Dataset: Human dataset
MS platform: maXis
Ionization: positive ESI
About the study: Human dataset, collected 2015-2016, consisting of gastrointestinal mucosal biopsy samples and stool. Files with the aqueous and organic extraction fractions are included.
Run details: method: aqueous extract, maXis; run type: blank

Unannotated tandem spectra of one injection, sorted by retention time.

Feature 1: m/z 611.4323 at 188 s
BIG PEAKS, > 30 %: 611.433. MID-SIZE PEAKS, 5–30 %: 609.751, 609.420, 608.534, 285.011, 267.002, 215.208, 133.088. SMALL PEAKS, ≤ 5 %: 447.292, 375.251, 355.072, 301.161, 221.089, 205.148.

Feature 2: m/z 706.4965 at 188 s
BIG PEAKS, > 30 %: 706.495, 703.542. MID-SIZE PEAKS, 5–30 %: 704.546, 704.234, 703.806, 703.470, 703.143, 702.805, 431.331, 323.739, 175.136, 151.085, 141.169, 133.090.

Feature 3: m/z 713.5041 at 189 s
BIG PEAKS, > 30 %: 713.506. MID-SIZE PEAKS, 5–30 %: 711.522, 684.480, 199.211, 133.088. SMALL PEAKS, ≤ 5 %: 684.394, 561.378, 453.358, 445.276, 331.205, 322.243, 177.113, 161.115, 117.091.

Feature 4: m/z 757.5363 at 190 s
BIG PEAKS, > 30 %: 757.534. MID-SIZE PEAKS, 5–30 %: 755.859, 755.521, 447.302, 417.261, 345.197, 303.182, 243.236, 199.203, 199.096, 133.090. SMALL PEAKS, ≤ 5 %: 308.284, 272.202, 191.061.

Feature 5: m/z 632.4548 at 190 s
BIG PEAKS, > 30 %: 632.458. MID-SIZE PEAKS, 5–30 %: 630.428, 629.767, 629.503, 431.263, 415.272, 331.213, 289.094, 287.259, 199.210, 191.130, 177.112, 162.124, 161.986.

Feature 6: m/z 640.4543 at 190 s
BIG PEAKS, > 30 %: 640.456. MID-SIZE PEAKS, 5–30 %: 638.783, 638.104, 634.095, 620.389, 518.361, 311.299, 307.108, 283.270, 247.069, 199.099, 191.134, 177.111, 133.086.

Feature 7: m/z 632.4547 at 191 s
BIG PEAKS, > 30 %: 632.459. MID-SIZE PEAKS, 5–30 %: 630.739, 630.435, 609.765, 453.371, 431.274, 375.208, 367.269, 337.254, 317.190, 199.212, 177.111, 173.108, 153.051.

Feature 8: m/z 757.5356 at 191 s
BIG PEAKS, > 30 %: 757.536. MID-SIZE PEAKS, 5–30 %: 755.867, 755.164, 736.505, 388.250, 329.199, 249.173, 235.170, 199.098, 177.116, 158.966, 141.167, 133.089, 117.096.

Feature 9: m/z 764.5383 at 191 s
BIG PEAKS, > 30 %: 764.540. MID-SIZE PEAKS, 5–30 %: 761.836, 761.587, 722.159, 708.482, 303.937, 257.243, 254.152, 215.200, 199.209, 166.088, 141.164, 133.087, 115.079.

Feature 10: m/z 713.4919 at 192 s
BIG PEAKS, > 30 %: 713.493. MID-SIZE PEAKS, 5–30 %: 711.516, 711.437, 560.594, 447.297, 417.247, 345.192, 221.783, 221.164, 202.121, 199.202, 199.092, 179.122, 167.062.

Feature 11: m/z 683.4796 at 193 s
BIG PEAKS, > 30 %: 683.481. MID-SIZE PEAKS, 5–30 %: 659.118, 658.789, 597.886, 591.903, 373.218, 331.179, 283.304, 257.247, 229.221, 199.202, 142.163, 141.165, 102.072.

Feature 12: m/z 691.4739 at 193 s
BIG PEAKS, > 30 %: 691.477. MID-SIZE PEAKS, 5–30 %: 689.466, 688.787, 688.455, 688.121, 687.794, 506.299, 389.248, 243.230, 197.932, 177.111, 144.078, 133.083, 124.080.

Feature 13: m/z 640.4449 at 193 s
BIG PEAKS, > 30 %: 640.444. MID-SIZE PEAKS, 5–30 %: 638.430, 621.423, 560.382, 505.373, 387.237, 311.296, 283.262, 232.125, 198.079, 177.109, 176.989, 175.127, 133.086.

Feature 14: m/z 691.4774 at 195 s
BIG PEAKS, > 30 %: 691.476. MID-SIZE PEAKS, 5–30 %: 689.506, 688.786, 688.138, 635.094, 447.288, 249.173, 235.174, 215.200, 205.143, 205.087, 177.110, 133.086, 117.093.

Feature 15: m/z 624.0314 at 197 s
BIG PEAKS, > 30 %: 622.029. MID-SIZE PEAKS, 5–30 %: 540.004. SMALL PEAKS, ≤ 5 %: 624.032, 558.016, 541.006, 477.988, 475.991, 415.972, 413.976, 331.952.

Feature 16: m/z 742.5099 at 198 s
BIG PEAKS, > 30 %: 742.511. MID-SIZE PEAKS, 5–30 %: 740.854, 740.517, 661.467, 445.277, 240.750, 237.140, 199.213, 165.104, 162.997, 155.108, 133.084, 132.113, 101.057.

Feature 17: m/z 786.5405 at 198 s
BIG PEAKS, > 30 %: 786.540, 117.094. MID-SIZE PEAKS, 5–30 %: 784.596, 784.548, 395.155, 375.656, 373.217, 257.251, 237.057, 202.090, 199.203, 175.136, 141.161, 133.087.

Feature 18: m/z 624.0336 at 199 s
BIG PEAKS, > 30 %: 622.029. MID-SIZE PEAKS, 5–30 %: 558.017, 540.005. SMALL PEAKS, ≤ 5 %: 624.031, 477.990, 475.993, 455.986, 413.976, 393.969.

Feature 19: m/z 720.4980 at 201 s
BIG PEAKS, > 30 %: 720.496, 243.234, 144.073, 133.085. MID-SIZE PEAKS, 5–30 %: 695.455, 564.742, 564.366, 294.708, 219.158, 208.150, 199.203, 180.110, 168.104, 122.067.

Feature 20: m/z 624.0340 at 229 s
BIG PEAKS, > 30 %: 622.029. MID-SIZE PEAKS, 5–30 %: 540.005, 477.988. SMALL PEAKS, ≤ 5 %: 558.014, 541.008, 475.992, 455.987, 415.972, 413.976, 393.969, 331.952.

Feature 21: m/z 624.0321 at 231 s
BIG PEAKS, > 30 %: 622.029. MID-SIZE PEAKS, 5–30 %: 540.006, 477.989. SMALL PEAKS, ≤ 5 %: 624.033, 558.015, 475.992, 455.986, 393.969, 331.952.

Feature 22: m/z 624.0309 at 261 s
BIG PEAKS, > 30 %: 622.029. MID-SIZE PEAKS, 5–30 %: 540.005. SMALL PEAKS, ≤ 5 %: 558.014, 477.986, 475.990, 455.986, 413.975, 393.969.

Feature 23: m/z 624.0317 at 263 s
BIG PEAKS, > 30 %: 622.029. MID-SIZE PEAKS, 5–30 %: 540.005. SMALL PEAKS, ≤ 5 %: 624.031, 558.014, 477.987, 475.991, 455.986, 393.969.

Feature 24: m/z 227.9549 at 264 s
BIG PEAKS, > 30 %: 163.938, 145.930, 141.957, 136.952, 135.945, 128.938, 118.943, 117.933, 100.932. MID-SIZE PEAKS, 5–30 %: 181.953, 144.920, 105.934, 97.968, 96.961.

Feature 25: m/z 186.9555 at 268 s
BIG PEAKS, > 30 %: 128.941, 118.941, 100.932, 97.969. MID-SIZE PEAKS, 5–30 %: 167.916, 145.929, 144.922, 141.957, 136.952, 135.944, 118.964, 117.936, 108.917, 97.992.

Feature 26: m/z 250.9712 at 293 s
BIG PEAKS, > 30 %: 115.959. MID-SIZE PEAKS, 5–30 %: 214.973, 204.883, 203.938, 195.984, 167.955, 160.995, 151.906, 149.905, 143.986, 133.971, 117.960, 116.963, 113.969.

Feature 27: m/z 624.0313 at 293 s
BIG PEAKS, > 30 %: 622.028. MID-SIZE PEAKS, 5–30 %: 540.004, 477.987. SMALL PEAKS, ≤ 5 %: 624.031, 558.014, 475.992, 455.986, 415.971, 413.975, 393.969.

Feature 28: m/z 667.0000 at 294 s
BIG PEAKS, > 30 %: 622.026. MID-SIZE PEAKS, 5–30 %: 623.028, 558.023, 540.001. SMALL PEAKS, ≤ 5 %: 624.035, 558.157, 488.701, 477.990, 458.071, 415.977, 413.968, 393.977, 236.876, 200.870.

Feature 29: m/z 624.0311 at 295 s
BIG PEAKS, > 30 %: 622.029. MID-SIZE PEAKS, 5–30 %: 540.004. SMALL PEAKS, ≤ 5 %: 624.031, 558.014, 477.987, 475.992, 455.985, 413.975, 393.969.

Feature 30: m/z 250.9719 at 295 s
BIG PEAKS, > 30 %: 133.970, 115.959. MID-SIZE PEAKS, 5–30 %: 188.942, 182.976, 177.925, 168.944, 167.915, 152.947, 149.904, 145.016, 132.939, 117.070, 113.964, 75.026.

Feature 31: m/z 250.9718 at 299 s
BIG PEAKS, > 30 %: 133.970, 115.959. MID-SIZE PEAKS, 5–30 %: 208.937, 202.975, 196.954, 196.920, 185.929, 182.935, 150.911, 135.061, 134.972, 132.083, 113.963, 97.993.

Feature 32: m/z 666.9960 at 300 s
BIG PEAKS, > 30 %: 622.027. MID-SIZE PEAKS, 5–30 %: 624.031, 623.029, 540.007. SMALL PEAKS, ≤ 5 %: 622.133, 621.933, 602.018, 542.239, 480.684, 415.974, 322.786, 291.933, 207.818, 163.978.

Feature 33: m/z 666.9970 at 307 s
BIG PEAKS, > 30 %: 622.026. MID-SIZE PEAKS, 5–30 %: 623.027, 602.018, 539.999. SMALL PEAKS, ≤ 5 %: 624.038, 622.211, 559.012, 558.012, 477.985, 456.983, 393.966, 315.870, 269.938, 145.997.

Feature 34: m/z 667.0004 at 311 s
BIG PEAKS, > 30 %: 622.027. MID-SIZE PEAKS, 5–30 %: 623.031, 602.020, 539.999, 477.997. SMALL PEAKS, ≤ 5 %: 624.024, 600.468, 475.994, 462.152, 415.975, 385.708, 375.956, 331.954, 321.812.

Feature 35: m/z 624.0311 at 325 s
BIG PEAKS, > 30 %: 622.029. MID-SIZE PEAKS, 5–30 %: 540.005. SMALL PEAKS, ≤ 5 %: 624.032, 558.014, 477.987, 475.993, 455.986, 413.975, 393.969.

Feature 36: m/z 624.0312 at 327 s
BIG PEAKS, > 30 %: 622.028. MID-SIZE PEAKS, 5–30 %: 540.005, 477.987. SMALL PEAKS, ≤ 5 %: 624.033, 558.013, 475.992, 455.985, 393.969.

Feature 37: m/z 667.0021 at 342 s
BIG PEAKS, > 30 %: 622.026. MID-SIZE PEAKS, 5–30 %: 623.034, 540.131, 540.007, 499.776, 492.797, 486.160, 475.992, 431.373, 423.797, 403.280, 373.966, 192.955, 185.983.

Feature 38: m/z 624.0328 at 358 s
BIG PEAKS, > 30 %: 622.029. MID-SIZE PEAKS, 5–30 %: 540.005, 477.989. SMALL PEAKS, ≤ 5 %: 624.033, 558.014, 475.992, 455.987, 393.969, 331.952.

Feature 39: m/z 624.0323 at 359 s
BIG PEAKS, > 30 %: 622.029. MID-SIZE PEAKS, 5–30 %: 558.014, 540.005, 477.988. SMALL PEAKS, ≤ 5 %: 624.034, 475.991, 455.987, 415.971, 413.976, 393.970.

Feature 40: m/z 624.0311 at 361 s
BIG PEAKS, > 30 %: 622.029. MID-SIZE PEAKS, 5–30 %: 540.004. SMALL PEAKS, ≤ 5 %: 558.015, 477.988, 475.992, 455.986, 393.969.

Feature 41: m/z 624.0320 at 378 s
BIG PEAKS, > 30 %: 622.029. MID-SIZE PEAKS, 5–30 %: 540.006, 477.988. SMALL PEAKS, ≤ 5 %: 624.032, 558.014, 541.008, 475.992, 455.985, 415.971, 413.975, 393.969, 331.952.

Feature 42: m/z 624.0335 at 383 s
BIG PEAKS, > 30 %: 622.028. MID-SIZE PEAKS, 5–30 %: 540.005, 477.987. SMALL PEAKS, ≤ 5 %: 624.030, 558.014, 475.992, 455.985, 415.972, 413.975, 393.970, 351.959.

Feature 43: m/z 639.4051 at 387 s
BIG PEAKS, > 30 %: 639.406. MID-SIZE PEAKS, 5–30 %: 473.754, 357.706, 337.138, 307.103, 287.141, 283.257, 272.190, 239.106, 186.084, 172.180, 151.085, 133.084, 117.105.

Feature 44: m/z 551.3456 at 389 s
BIG PEAKS, > 30 %: 551.344. MID-SIZE PEAKS, 5–30 %: 507.274, 454.032, 433.453, 422.078, 359.086, 357.874, 246.052, 221.028, 209.952, 208.087, 195.987, 192.977, 160.976.

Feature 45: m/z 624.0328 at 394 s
BIG PEAKS, > 30 %: 622.029. MID-SIZE PEAKS, 5–30 %: 540.004, 477.987. SMALL PEAKS, ≤ 5 %: 624.034, 558.015, 541.008, 475.993, 455.985, 415.972, 413.976, 393.970, 331.951.

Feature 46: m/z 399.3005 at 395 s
BIG PEAKS, > 30 %: 399.301. MID-SIZE PEAKS, 5–30 %: 393.956, 373.955, 337.985, 296.932, 243.932, 204.973, 201.034, 176.983, 149.982, 133.969, 131.976, 117.959, 115.961.

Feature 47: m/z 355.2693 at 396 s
BIG PEAKS, > 30 %: 355.269. MID-SIZE PEAKS, 5–30 %: 310.805, 308.800, 274.001, 242.792, 204.123, 185.999, 167.039, 145.019, 137.125, 136.107, 127.991, 115.961, 60.968.

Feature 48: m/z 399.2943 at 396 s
BIG PEAKS, > 30 %: 399.296, 117.957. MID-SIZE PEAKS, 5–30 %: 393.963, 373.942, 353.952, 338.030, 247.926, 190.997, 176.980, 160.983, 131.973, 118.963, 116.969, 115.962.

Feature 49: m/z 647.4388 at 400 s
BIG PEAKS, > 30 %: 647.442, 133.080. MID-SIZE PEAKS, 5–30 %: 645.731, 478.313, 387.247, 331.209, 328.309, 321.227, 310.152, 190.904, 186.997, 153.047, 144.073, 141.159.

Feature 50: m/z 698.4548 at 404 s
BIG PEAKS, > 30 %: 698.455, 133.079. MID-SIZE PEAKS, 5–30 %: 696.779, 373.202, 353.227, 345.170, 331.196, 287.191, 272.181, 235.144, 233.159, 219.144, 145.079, 117.087.

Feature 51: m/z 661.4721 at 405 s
BIG PEAKS, > 30 %: 661.475. MID-SIZE PEAKS, 5–30 %: 659.415, 658.773, 658.436, 658.114, 623.845, 495.265, 331.211, 199.204, 199.094, 191.141, 177.109, 146.090, 101.061.

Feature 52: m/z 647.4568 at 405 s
BIG PEAKS, > 30 %: 647.464. MID-SIZE PEAKS, 5–30 %: 645.485, 589.387, 407.349, 335.129, 277.206, 202.111, 199.204, 184.886, 175.128, 165.112, 141.163, 133.084, 117.089.

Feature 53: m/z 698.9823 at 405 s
BIG PEAKS, > 30 %: 698.982, 133.087. MID-SIZE PEAKS, 5–30 %: 697.452, 696.534, 650.421, 373.216, 287.245, 286.214, 232.130, 213.108, 199.146, 172.106, 150.035, 141.162.

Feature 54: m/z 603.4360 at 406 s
BIG PEAKS, > 30 %: 603.436. MID-SIZE PEAKS, 5–30 %: 579.309, 519.325, 507.243, 507.131, 462.281, 308.226, 243.038, 220.951, 203.083, 177.111, 133.084, 117.094, 97.100.

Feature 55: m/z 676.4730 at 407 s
BIG PEAKS, > 30 %: 676.474. MID-SIZE PEAKS, 5–30 %: 371.243, 287.143, 257.242, 251.036, 233.122, 227.126, 199.096, 173.098, 171.173, 153.043, 124.084, 117.091, 102.067.

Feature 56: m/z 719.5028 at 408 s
BIG PEAKS, > 30 %: 719.499, 133.081. MID-SIZE PEAKS, 5–30 %: 717.444, 716.797, 403.223, 257.238, 243.229, 221.126, 215.191, 177.105, 141.160, 124.075, 117.085, 102.064.

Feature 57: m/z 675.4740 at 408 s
BIG PEAKS, > 30 %: 675.477. MID-SIZE PEAKS, 5–30 %: 375.240, 235.141, 221.154, 221.133, 177.101, 146.086, 133.081, 117.089. SMALL PEAKS, ≤ 5 %: 349.186, 343.208, 285.806, 141.159, 103.076.

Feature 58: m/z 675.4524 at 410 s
BIG PEAKS, > 30 %: 675.454. MID-SIZE PEAKS, 5–30 %: 673.882, 673.391, 672.401, 445.244, 432.244, 317.164, 296.130, 199.191, 177.100, 166.077, 144.071, 141.153, 133.079.

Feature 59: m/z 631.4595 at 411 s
BIG PEAKS, > 30 %: 631.463. MID-SIZE PEAKS, 5–30 %: 629.478, 629.430, 629.079, 628.754, 609.344, 381.287, 206.143, 199.091, 178.111, 177.108, 175.126, 133.082, 103.073.

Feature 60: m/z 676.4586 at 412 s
BIG PEAKS, > 30 %: 676.459. MID-SIZE PEAKS, 5–30 %: 674.761, 674.421, 674.090, 673.922, 549.637, 417.230, 391.219, 205.141, 177.107, 166.088, 141.161, 133.082, 117.089.
